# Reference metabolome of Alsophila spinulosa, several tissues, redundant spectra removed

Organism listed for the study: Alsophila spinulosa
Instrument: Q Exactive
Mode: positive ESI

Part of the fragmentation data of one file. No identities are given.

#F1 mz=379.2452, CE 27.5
• 56.0766 | 0.027
• 116.9866 | 0.032
• 292.9841 | 0.042
• 379.2450 | 1.000

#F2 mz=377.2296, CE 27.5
• 81.0700 | 0.012
• 219.1741 | 0.015
• 245.8513 | 0.013
• 314.3317 | 0.019
• 315.3351 | 0.017
• 345.2016 | 0.122
• 377.2289 | 1.000

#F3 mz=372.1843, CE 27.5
• 56.9655 | 0.091
• 199.0634 | 0.048
• 203.0589 | 0.081
• 217.0745 | 0.109
• 237.0426 | 0.046
• 331.1568 | 0.152
• 349.1682 | 1.000
• 367.1788 | 0.051

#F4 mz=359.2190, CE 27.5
• 63.5117 | 0.016
• 88.7135 | 0.015
• 128.1545 | 0.021
• 184.6844 | 0.019
• 280.7586 | 0.019
• 359.2185 | 1.000

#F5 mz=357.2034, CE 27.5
• 56.9654 | 0.031
• 81.0703 | 0.031
• 98.9758 | 0.032
• 116.9861 | 0.053
• 119.0856 | 0.023
• 121.1006 | 0.028
• 134.9972 | 0.027
• 274.9742 | 0.027
• 357.2027 | 1.000

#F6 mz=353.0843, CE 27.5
• 56.9655 | 0.021
• 69.0341 | 0.027
• 81.0704 | 0.023
• 85.0289 | 0.027
• 109.0651 | 0.026
• 119.0495 | 0.030
• 147.0440 | 0.023
• 155.0705 | 0.032
• 163.0388 | 0.027
• 353.0837 | 1.000

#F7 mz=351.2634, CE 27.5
• 122.0362 | 0.041
• 137.0596 | 1.000
• 306.2054 | 0.049

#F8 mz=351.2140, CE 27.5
• 79.0549 | 0.032
• 81.0704 | 0.045
• 91.0550 | 0.028
• 93.0704 | 0.035
• 97.0284 | 0.024
• 105.0704 | 0.027
• 116.9863 | 0.034
• 191.8746 | 0.024
• 219.2112 | 0.022
• 351.2138 | 1.000

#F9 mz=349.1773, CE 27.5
• 55.0549 | 0.156
• 56.9654 | 0.228
• 67.0550 | 0.167
• 79.0546 | 0.208
• 91.0548 | 0.322
• 134.8684 | 0.208
• 137.0590 | 0.384
• 138.0633 | 0.324
• 145.1012 | 0.207
• 349.1757 | 1.000

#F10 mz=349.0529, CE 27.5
• 273.0577 | 0.516
• 288.0822 | 0.088
• 317.0841 | 1.000
• 331.0983 | 0.216
• 349.0524 | 0.070

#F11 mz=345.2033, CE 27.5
• 81.0708 | 0.023
• 91.0547 | 0.020
• 104.9932 | 0.018
• 154.9936 | 0.018
• 155.0189 | 0.073
• 171.0138 | 0.303
• 237.0971 | 0.024
• 297.7995 | 0.018
• 327.1793 | 0.234
• 345.2030 | 1.000

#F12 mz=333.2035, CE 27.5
• 67.0554 | 0.016
• 87.0443 | 0.024
• 92.0880 | 0.018
• 105.0702 | 0.023
• 107.0859 | 0.015
• 109.1018 | 0.018
• 175.2161 | 0.017
• 224.8638 | 0.015
• 333.2027 | 1.000

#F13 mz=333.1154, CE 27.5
• 301.0891 | 0.892
• 333.1152 | 1.000

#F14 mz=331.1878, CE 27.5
• 63.9690 | 0.017
• 76.1053 | 0.019
• 96.9039 | 0.017
• 313.1774 | 0.351
• 331.1880 | 1.000

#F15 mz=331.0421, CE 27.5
• 130.9507 | 0.062
• 251.8916 | 0.066
• 299.0737 | 1.000
• 331.0413 | 0.116

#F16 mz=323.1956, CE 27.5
• 75.9432 | 0.028
• 92.0856 | 0.071
• 148.9730 | 0.028
• 224.8259 | 0.035
• 308.0073 | 0.032
• 323.1952 | 1.000

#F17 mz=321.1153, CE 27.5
• 85.0289 | 0.007
• 97.0286 | 0.008
• 159.0397 | 0.006
• 173.0304 | 0.008
• 299.0598 | 0.007
• 321.1158 | 1.000

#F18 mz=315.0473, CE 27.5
• 52.0757 | 0.036
• 57.0881 | 0.039
• 63.9979 | 0.041
• 161.1475 | 0.042
• 315.0433 | 1.000

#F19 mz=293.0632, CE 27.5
• 120.9171 | 0.018
• 165.8643 | 0.014
• 168.2079 | 0.016
• 181.1687 | 0.018
• 227.9433 | 0.016
• 293.0627 | 1.000

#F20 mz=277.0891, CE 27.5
• 50.9645 | 0.005
• 92.0868 | 0.013
• 268.9019 | 0.005
• 277.0889 | 1.000

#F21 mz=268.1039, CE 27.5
• 136.0617 | 1.000
• 268.1035 | 0.058

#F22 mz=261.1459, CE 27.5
• 67.0549 | 0.098
• 79.0546 | 0.046
• 91.0546 | 0.077
• 92.0860 | 0.162
• 131.0853 | 0.076
• 239.9791 | 0.050
• 261.1452 | 1.000

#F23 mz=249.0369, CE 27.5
• 55.6467 | 0.058
• 57.0866 | 0.058
• 57.9972 | 0.055
• 61.5071 | 0.054
• 62.3831 | 0.059
• 64.3342 | 0.077
• 65.8639 | 0.059
• 249.0365 | 1.000

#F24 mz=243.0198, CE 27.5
• 101.0087 | 0.078
• 119.0190 | 0.593
• 134.9978 | 0.051
• 137.0293 | 0.229
• 142.0347 | 0.072
• 160.0450 | 0.091
• 177.0091 | 1.000
• 217.0406 | 0.093
• 219.0197 | 0.932
• 243.0190 | 0.119

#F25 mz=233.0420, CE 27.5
• 52.8803 | 0.778
• 54.5706 | 0.944
• 71.6400 | 0.944
• 101.2690 | 0.833
• 107.7278 | 0.889
• 139.3203 | 1.000
• 178.2768 | 0.944
• 204.8864 | 0.944

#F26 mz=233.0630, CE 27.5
• 53.0232 | 0.007
• 78.8935 | 0.009
• 125.5951 | 0.010
• 233.0629 | 1.000

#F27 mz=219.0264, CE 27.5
• 65.0717 | 0.676
• 77.3288 | 0.645
• 92.0874 | 0.831
• 93.7103 | 0.761
• 173.2692 | 0.678
• 174.5453 | 0.809
• 219.0271 | 1.000

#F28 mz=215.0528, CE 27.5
• 80.9485 | 0.041
• 135.9450 | 0.040
• 215.0522 | 1.000

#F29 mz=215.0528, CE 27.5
• 80.9485 | 0.041
• 135.9450 | 0.040
• 215.0522 | 1.000

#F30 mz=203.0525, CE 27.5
• 61.5765 | 0.023
• 68.1770 | 0.026
• 71.7233 | 0.025
• 72.8350 | 0.024
• 115.5471 | 0.025
• 129.8254 | 0.037
• 144.6927 | 0.029
• 168.7022 | 0.026
• 203.0524 | 1.000

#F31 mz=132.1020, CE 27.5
• 86.0969 | 1.000

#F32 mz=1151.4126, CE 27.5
• 217.0969 | 0.064
• 257.1282 | 0.093
• 356.1596 | 0.070
• 378.1810 | 0.074
• 382.1757 | 0.108
• 396.1920 | 0.068
• 400.1865 | 0.067
• 422.2071 | 0.121
• 593.2602 | 0.070
• 637.2863 | 1.000

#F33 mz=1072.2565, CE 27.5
• 271.0232 | 1.000
• 391.0805 | 0.733

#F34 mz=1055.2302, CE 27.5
• 271.0232 | 1.000
• 391.0804 | 0.628

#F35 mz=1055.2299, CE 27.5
• 271.0233 | 1.000
• 391.0806 | 0.671

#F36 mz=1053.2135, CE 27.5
• 147.0439 | 0.965
• 153.0181 | 0.742
• 285.0389 | 0.900
• 303.0495 | 0.395
• 327.0493 | 0.458
• 353.0286 | 0.348
• 405.0963 | 0.627
• 437.0497 | 1.000
• 557.1072 | 0.613
• 805.1594 | 1.000

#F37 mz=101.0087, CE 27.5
• 56.9656 | 1.000
• 59.9992 | 0.354
• 60.9585 | 0.368
• 79.0185 | 0.206
• 83.0153 | 0.272
• 88.0235 | 0.591
• 90.0201 | 0.114
• 96.0203 | 0.107
• 97.0285 | 0.088
• 98.0074 | 0.072
